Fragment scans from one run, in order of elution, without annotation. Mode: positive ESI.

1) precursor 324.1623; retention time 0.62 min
210.0889	100
272.1375	58
269.1591	36
200.1481	32
229.1540	32
183.1508	30
292.1664	28
178.0899	25
120.0776	22
201.0867	15
141.1064	15
178.0704	15
185.0963	14
213.0819	12
204.1153	12
164.0863	11
201.1593	11
96.0853	11
211.0912	11
171.1152	10
136.0390	10
256.1594	10
273.1368	10
197.1133	9
286.1572	9
175.0860	9
110.0701	8
177.1021	8

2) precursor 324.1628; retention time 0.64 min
210.0899	100
272.1368	80
183.1493	38
292.1644	31
229.1539	30
86.0957	27
164.0923	23
301.1563	21
213.0894	19
178.0881	15
202.0853	14
268.1377	12
288.0657	12
112.0883	12
207.1208	12
254.1314	11
269.1643	11
244.1608	11
84.9587	11
174.1342	11
183.1224	10
307.0715	10
120.0826	10
196.0960	10
299.0859	10
141.0988	10
224.0687	10
278.1130	9

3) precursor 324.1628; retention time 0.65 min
210.0886	100
292.1619	51
272.1397	43
164.0934	43
200.1502	29
183.1507	18
229.1531	18
213.0907	13
178.0905	12
157.1086	12
269.1609	10
130.0667	9
195.0865	9
235.1331	9
273.1373	8
110.0731	8
283.1565	8
112.0856	8
301.1607	8
126.0743	7
296.1516	6
183.1205	6
201.0836	6
184.1236	5
244.1340	5
132.1062	5
171.0695	5
238.1042	5

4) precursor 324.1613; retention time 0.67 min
272.1351	100
210.0895	91
164.0918	71
183.1510	62
292.1618	51
195.0846	38
269.1577	34
200.1513	30
214.1290	29
112.0865	26
201.0817	26
273.1360	25
122.0707	24
130.0654	24
184.1230	24
317.1052	20
271.1505	19
157.1139	17
159.0811	17
87.0661	15
100.9465	15
183.1213	15
140.0773	15
154.0629	14
178.0895	14
187.9589	14
201.1533	14
235.1313	14

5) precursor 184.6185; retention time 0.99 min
110.0711	100
86.0957	18
131.9662	15
115.9664	14
101.0720	14
164.0775	10
139.9803	10
157.9805	10
112.9518	9
156.0776	9
102.8580	9
117.9807	9
119.0741	9
170.0665	8
174.9857	8
81.0316	7
124.9883	7
143.9955	6
83.0620	6
111.0763	5

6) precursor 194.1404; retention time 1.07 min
86.0975	100
132.1017	46
135.0418	46
175.1182	40
82.9418	34
179.0572	31
192.0525	28
107.0507	27
185.1067	26
98.0611	23
130.1027	22
191.0012	22
133.0844	21
174.9655	21
186.9315	20
141.9692	19
166.1227	18
112.0909	16
166.1512	11

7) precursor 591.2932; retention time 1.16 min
591.2972	100
223.1534	62
110.0713	60
251.1516	40
332.1470	35
129.1067	28
518.2722	25
466.2415	23
474.2496	23
430.1156	22
483.3065	20
448.1982	18
206.1329	17
241.1337	17
426.2201	16
588.2856	16
445.7806	15
545.5992	15
240.1280	14
460.7740	14
178.8285	13
357.1519	13
426.7418	13
199.0792	12
280.1660	12
244.0807	12
387.2433	12
530.7147	12

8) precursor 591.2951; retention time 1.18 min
591.2933	100
332.1470	30
110.0709	12
178.1333	11
474.2521	10
251.1503	10
223.1569	9
129.1015	8
185.0921	7
424.7156	6
425.7205	6
460.2558	5
582.2894	5
219.0803	4
494.7655	4
361.1953	4
179.1369	4
235.0942	4
582.2710	4
240.1358	4
153.1048	4
379.2022	4
463.1476	3
314.1398	3
517.7677	3
252.1615	3
489.9979	3
530.1193	3

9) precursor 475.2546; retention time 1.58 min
249.1213	100
360.6962	22
227.1410	15
250.1223	8
251.0851	8
267.1369	8
110.0722	8
359.1704	7
301.1049	7
246.1455	6
215.1338	6
361.1906	5
129.0993	5
224.0162	5
228.1428	5
251.1371	5
116.0697	5
155.0052	5
309.1302	5
402.6842	5
167.0471	5
197.0668	5
182.0417	5
400.1903	5
368.1764	4
419.1378	4
351.1379	4
360.4090	4

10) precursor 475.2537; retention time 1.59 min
249.1214	100
251.0816	15
250.1243	13
360.6904	13
368.1841	5
360.8315	4
400.7221	4
397.7154	4
188.1037	4
368.6847	4
249.0513	4
139.9674	3
460.2595	3
139.0529	3
209.1237	3
158.0948	3
218.1403	3
249.0757	3
267.1308	3
79.0536	3
155.0711	3
360.1944	3
125.0714	3
116.0656	3
231.1043	3
290.1487	3
392.1070	3
440.2445	3

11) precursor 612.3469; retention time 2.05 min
612.3475	100
86.0958	11
155.0824	10
226.1231	10
610.3268	8
143.1152	8
181.0959	6
217.1135	6
229.1550	5
143.0840	5
259.0974	5
609.2976	5
268.1411	4
310.1429	4
126.0546	4
355.1696	4
427.7368	4
206.0972	4
101.0715	4
144.1209	4
127.0878	4
245.0806	4
171.0733	4
609.9962	3
84.0815	3
120.0800	3
329.1841	3
129.1037	3

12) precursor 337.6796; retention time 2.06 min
244.1295	100
143.1181	64
147.0766	23
233.1294	20
171.1144	16
130.0511	15
261.1227	11
227.1024	9
136.0757	7
84.0434	7
245.1312	6
144.1223	4
330.1866	3
268.1675	2
226.1232	2
86.0975	2
115.0869	2
228.1070	2

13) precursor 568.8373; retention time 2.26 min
230.1138	100
226.1193	17
231.1158	9
129.1020	9
339.2034	6
468.2450	6
86.0966	5
133.0598	5
213.0863	5
198.1251	5
329.1814	3
84.0802	3
197.1280	3
227.1224	3
115.0864	3
183.1497	3
228.1726	2

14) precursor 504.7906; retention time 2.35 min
230.1140	100
226.1192	15
231.1165	12
213.0867	11
468.2458	8
339.2026	8
133.0613	6
197.1282	6
86.0961	6
215.1390	6
325.1873	5
198.1256	5
438.2718	4
229.1537	4
169.1347	3
136.0760	3
101.0700	3
115.0873	3
329.1820	2
214.1556	2
469.2538	2

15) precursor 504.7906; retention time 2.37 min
230.1140	100
226.1184	24
213.0903	12
197.1293	11
229.1562	9
86.0982	9
133.0602	9
169.1354	9
231.1169	8
468.2448	8
136.0760	8
115.0894	7
215.1359	7
84.0430	6
339.2045	6
198.1244	5
155.0809	5
116.0714	5
243.1352	4
214.0948	4
227.1234	4
438.2729	4
153.1012	3
325.1937	3
129.0659	3
469.2422	3
120.0817	3
101.0679	3

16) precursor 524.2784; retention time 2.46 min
425.2086	100
474.7452	43
425.7104	41
475.2461	33
171.1497	23
169.1325	19
197.1298	16
199.1462	14
376.6804	14
426.2130	12
377.1867	10
229.1568	8
480.2581	8
120.0829	8
217.1355	7
475.7445	7
245.1105	7
126.0551	5
116.0701	5
379.2207	5
508.2435	5
155.0863	5
379.1902	4
110.0711	4
336.1640	4
86.0958	4
227.0981	4
476.2471	4

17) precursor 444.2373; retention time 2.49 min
116.0708	100
136.0753	25
120.0793	18
245.1280	17
171.1487	13
233.1279	13
155.0791	13
399.2014	11
217.1381	11
86.0975	11
337.2183	11
365.2180	10
117.0743	9
229.1541	8
183.1540	8
98.0593	7
84.0431	6
408.1905	6
302.1492	6
137.0779	5
251.1899	5
127.0844	5
338.2238	5
416.2001	5
362.1929	4
253.1246	4
205.1008	4
211.1457	4

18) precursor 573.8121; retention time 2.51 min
474.7435	100
475.2446	55
171.1488	20
475.7469	16
199.1428	12
426.2184	6
426.7168	6
476.2482	5
344.1841	5
508.2480	5
480.2568	4
245.1269	4
120.0793	4
217.1367	3
425.2064	3
126.0537	2
342.1805	2
449.2493	2
425.7096	2

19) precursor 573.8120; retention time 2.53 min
474.7438	100
475.2452	54
475.7483	22
171.1504	18
199.1435	9
426.2202	9
480.2566	7
120.0801	7
508.2447	6
476.2513	6
426.7094	5
425.2205	5
572.3037	5
344.1817	4
217.1328	4
342.1829	4
449.2473	4
229.1511	3
227.1029	3
494.2734	3
98.0610	3
425.7040	3
366.1643	3
405.2120	2
427.2699	2
167.1154	2
226.1185	2
86.0943	2

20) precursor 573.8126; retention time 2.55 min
474.7455	100
475.2502	61
229.1546	31
475.7539	31
217.1346	22
171.1519	20
169.1353	17
317.1504	17
355.1272	15
120.0789	15
246.1299	15
399.2030	14
155.0823	14
199.1019	14
455.2817	13
86.0962	12
475.4628	12
199.1434	12
360.1894	12
449.2670	11
480.2618	11
465.2361	11
572.2991	11
127.0878	11
473.2764	11
473.2310	11
570.8310	11
156.1036	10

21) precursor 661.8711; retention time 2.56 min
245.1133	100
86.0976	25
244.1293	23
496.3132	18
199.1107	15
246.1146	14
397.2411	14
299.1836	12
227.1053	11
497.3214	10
593.3644	10
129.1006	9
475.7889	9
217.1357	8
408.1934	8
229.1555	8
155.0808	7
475.1623	7
326.1855	7
377.1498	7
632.3834	7
391.2278	7
583.3234	7
211.1485	7
298.1745	7
383.2238	7
246.0746	7
197.1303	6

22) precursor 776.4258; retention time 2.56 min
245.1133	100
197.1295	88
229.1592	62
169.1350	60
774.4199	59
726.4286	44
217.1298	42
183.1553	41
244.1338	41
215.1353	39
725.4127	37
119.0825	36
550.2903	36
286.1779	35
199.1069	34
326.2027	34
211.1479	33
230.1137	33
86.0969	32
155.0796	31
343.1876	28
626.3557	27
195.1136	26
355.1529	25
116.0721	24
121.0401	24
230.1429	24
212.1008	23

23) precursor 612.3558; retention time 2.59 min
344.1824	100
199.1444	93
245.1196	69
199.1018	50
583.3240	49
171.1511	49
298.2152	40
455.2642	35
230.1141	34
229.1169	32
227.1012	29
174.0634	29
229.1548	28
120.0826	26
244.1325	23
217.1374	21
86.0992	20
326.2132	19
584.3457	19
195.1138	18
342.1836	18
101.0741	17
126.0539	17
326.1751	17
345.1834	17
555.2612	17
197.1250	16
121.0844	15

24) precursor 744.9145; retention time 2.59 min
229.1552	100
169.1340	66
437.2052	61
338.1345	28
550.2861	26
624.8728	22
409.2077	20
155.0813	16
526.8156	14
197.1277	13
625.3742	13
607.3137	12
230.1607	11
686.3973	9
438.2066	9
625.8792	8
551.2914	8
183.1465	8
336.2047	7
127.0865	7
441.3051	7
170.1367	7
197.1040	6
742.4520	6
393.2225	6
367.2469	6
410.2170	6
441.7658	6

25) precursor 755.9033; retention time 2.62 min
755.9042	100
360.1923	60
263.1371	23
229.1526	14
361.1950	14
338.1351	12
197.1277	10
169.1359	10
215.1402	9
344.1743	8
409.2078	8
211.1465	7
230.1601	7
638.3469	7
126.0577	6
86.0967	6
183.1498	6
344.1965	6
362.2065	6
509.9275	6
217.1337	6
754.3436	6
304.2033	6
522.2993	5
339.1307	5
627.3527	5
636.3567	5
688.3437	5

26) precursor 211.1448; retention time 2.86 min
211.1460	100
86.0968	18
84.9563	14
183.1475	10
154.0709	9
137.0694	7
98.0548	6
107.0535	5
80.0469	5
169.0644	5
166.1245	4
195.1037	4

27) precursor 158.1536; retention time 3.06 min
158.1517	100
114.0925	21
84.0834	13
116.9737	13
133.9664	12
112.0332	11

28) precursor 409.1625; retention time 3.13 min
409.1601	100
355.2644	30
159.1145	15
356.2704	9
161.1301	9
141.0158	7
283.2487	7
228.1434	6
98.0807	6
133.1004	5
151.1207	5
272.0350	5
332.1062	5
105.0686	5
269.1122	5
405.0297	5
149.1301	4
224.8364	4
366.1450	4
355.3093	4
373.2608	4
255.2033	4
200.1448	4
235.1651	4
329.0382	4
374.2599	3
203.1780	3

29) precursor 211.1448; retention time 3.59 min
211.1471	100
154.0773	15
86.0986	13
196.9578	10
84.0213	9
183.1561	9
194.1194	9
99.0625	7
115.0052	7
115.9488	7
122.9491	7
120.0692	6
138.1326	6
149.9393	5
98.0594	5
123.0402	4

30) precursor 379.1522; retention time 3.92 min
379.1498	100
245.9894	15
154.0767	14
86.0977	11
266.8690	11
209.9923	10
280.8406	10
297.0174	10
183.9501	9
260.0264	9
325.9104	9
218.0193	8
240.8700	8
334.0964	8
360.0748	8
188.9238	8
212.9038	7
355.0847	7
316.0896	7
356.1649	6
302.8187	5

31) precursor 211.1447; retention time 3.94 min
211.1456	100
86.0978	33
98.0634	21
109.1082	20
121.9230	19
165.1452	18
183.1498	17
114.0901	12
99.0461	10
118.9625	10
138.1254	10
149.0588	10
207.0546	10
136.0108	10
185.1702	10
159.9996	9
153.1047	8
174.0215	8
131.9306	7
113.1090	6
136.9855	6
154.0719	6

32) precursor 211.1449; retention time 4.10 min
211.1473	100
189.0563	15
147.9953	15
86.0931	14
170.9197	12
100.9896	11
127.0895	11
154.0677	11
83.0202	10
84.9626	9
98.0622	9
126.0415	8
114.0950	8
167.0227	7
195.0916	7
131.9300	5

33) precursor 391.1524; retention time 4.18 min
391.1505	100
346.1378	10
257.0369	9
187.1214	9
284.9897	9
234.8442	8
225.0412	7
204.0109	7
223.1891	6
268.8528	6
382.9466	6
197.1281	6
210.9270	5
385.0132	5
389.2457	5
385.7305	4

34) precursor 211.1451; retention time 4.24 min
211.1462	100
86.0975	31
98.0598	11
114.0962	11
127.0881	9
181.0757	6
185.1637	6
105.0327	6
99.0650	6
138.1302	6
183.1643	5
111.1160	5
147.1144	5
184.1548	5
87.1008	5
164.9879	5
183.1472	4
114.0804	4
126.0784	4
154.0743	4
131.9254	3
150.1103	3
149.9407	3

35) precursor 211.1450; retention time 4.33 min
211.1463	100
86.0992	36
84.9649	29
166.1023	11
182.0896	10
154.0715	10
158.9351	10
164.9870	10
152.9498	9
109.9302	9
138.1275	8
177.8994	8
183.1436	8
168.0664	5

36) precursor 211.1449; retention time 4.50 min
211.1454	100
86.0963	25
131.9316	21
154.0718	20
159.9831	13
98.0595	12
138.1332	11
151.0891	10
148.9014	6
85.9722	5

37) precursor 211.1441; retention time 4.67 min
211.1458	100
86.0965	25
154.0710	11
153.0635	8
165.1367	6
196.1094	6
98.0578	6
149.9444	5
155.9750	5
196.9905	5
194.1244	4
167.9109	4
183.1528	4
140.1389	3

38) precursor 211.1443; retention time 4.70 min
211.1454	100
98.0599	27
154.0764	14
86.0960	10
111.0535	9
132.1015	8
74.9275	8
138.1237	7
168.0714	5

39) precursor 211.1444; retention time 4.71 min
211.1464	100
86.0962	30
114.0898	17
182.0298	10
189.0422	9
186.9280	9
149.9414	8
125.0705	7
98.0593	6
115.9725	5

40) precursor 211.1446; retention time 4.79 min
211.1476	100
86.0993	17
98.0590	10
97.1038	7
170.9141	6
154.0762	5
183.1485	5
114.0866	5
138.1313	5
83.9758	5
125.9859	5
140.0151	5
194.9093	5
185.0656	4
196.8997	4
189.0400	4
156.0905	4
184.1553	4
175.0933	3
164.9875	3

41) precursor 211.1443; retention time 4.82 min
211.1455	100
86.0975	18
183.1514	15
98.0622	12
114.0894	7
171.1143	7
184.0278	7
84.9569	6
132.9789	6
149.0612	6
139.0895	6
154.0728	5
133.1036	5

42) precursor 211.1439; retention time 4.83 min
211.1473	100
86.0969	22
173.1028	12
187.0322	11
138.1364	9
83.0440	9
170.9321	9
206.8930	8
168.1340	7
136.0528	7
169.0170	6
170.0105	6
115.0930	6
154.0774	6
185.1400	6
136.0072	6
127.0846	5
125.9879	5

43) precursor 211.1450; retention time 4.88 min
211.1458	100
86.0975	37
98.0594	24
183.1480	17
131.9310	17
138.1261	13
139.1219	12
144.9433	10
167.0879	9
114.0937	7
116.9298	7
134.8944	6
153.0665	6
170.0105	6
134.9433	5
154.0719	5

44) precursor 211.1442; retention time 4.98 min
211.1464	100
160.0533	12
114.0904	11
138.1293	9
124.0870	8
177.1677	7
198.9076	7
154.0752	4

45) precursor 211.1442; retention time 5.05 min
211.1462	100
114.0908	19
98.0546	13
143.9991	10
84.9576	10
138.1387	9
106.9723	9
86.0974	7
155.1555	7
185.1483	7
125.9860	6
112.0697	5

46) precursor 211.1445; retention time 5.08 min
211.1457	100
86.0977	16
154.0737	10
141.1089	9
82.0642	8
135.9686	8
181.0521	7
157.9827	6
186.9220	5
99.9837	4
172.9534	4
140.1376	4

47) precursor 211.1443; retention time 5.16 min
211.1479	100
86.0973	32
153.0671	22
183.1598	11
151.0446	9
87.0963	9
114.0887	8
99.9870	7
98.0616	7
86.0674	6
127.9767	6

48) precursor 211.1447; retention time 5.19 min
211.1455	100
86.0996	19
173.1310	10
133.0771	9
152.9510	9
140.1374	9
154.0726	9
183.1464	8
87.0930	8
81.0720	6
138.1258	6
181.0700	4

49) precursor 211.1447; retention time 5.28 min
211.1465	100
86.0945	18
183.1535	13
114.0936	10
100.0849	9
149.0863	7
184.1517	6
127.0710	5
124.1128	4
168.9668	4
175.9143	4
196.9590	4
193.1007	3
157.1815	3

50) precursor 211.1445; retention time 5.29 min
211.1463	100
86.0967	18
125.0733	11
190.1383	8
183.1675	7
178.0339	7
192.8377	6
114.0926	6
194.1234	6
74.9299	5
168.9220	5
154.0680	5
100.9738	4

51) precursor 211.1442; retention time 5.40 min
211.1460	100
86.0975	17
183.1483	10
194.1178	9
98.0571	7
84.9582	7
184.1538	6
195.0938	6

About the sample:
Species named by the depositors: Homo sapiens
Mass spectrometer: maXis
Study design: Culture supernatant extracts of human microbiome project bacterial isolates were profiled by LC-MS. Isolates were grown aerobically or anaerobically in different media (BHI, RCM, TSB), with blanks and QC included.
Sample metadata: extract: SPE, 100% methanol elution; method: C18 reverse phase, positive ESI, maXis Impact HD; medium: brain heart infusion broth; setting: aerobic; strain: Microbacterium sp. F0373; material: culture supernatant
Data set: HMP cultures full set
MassIVE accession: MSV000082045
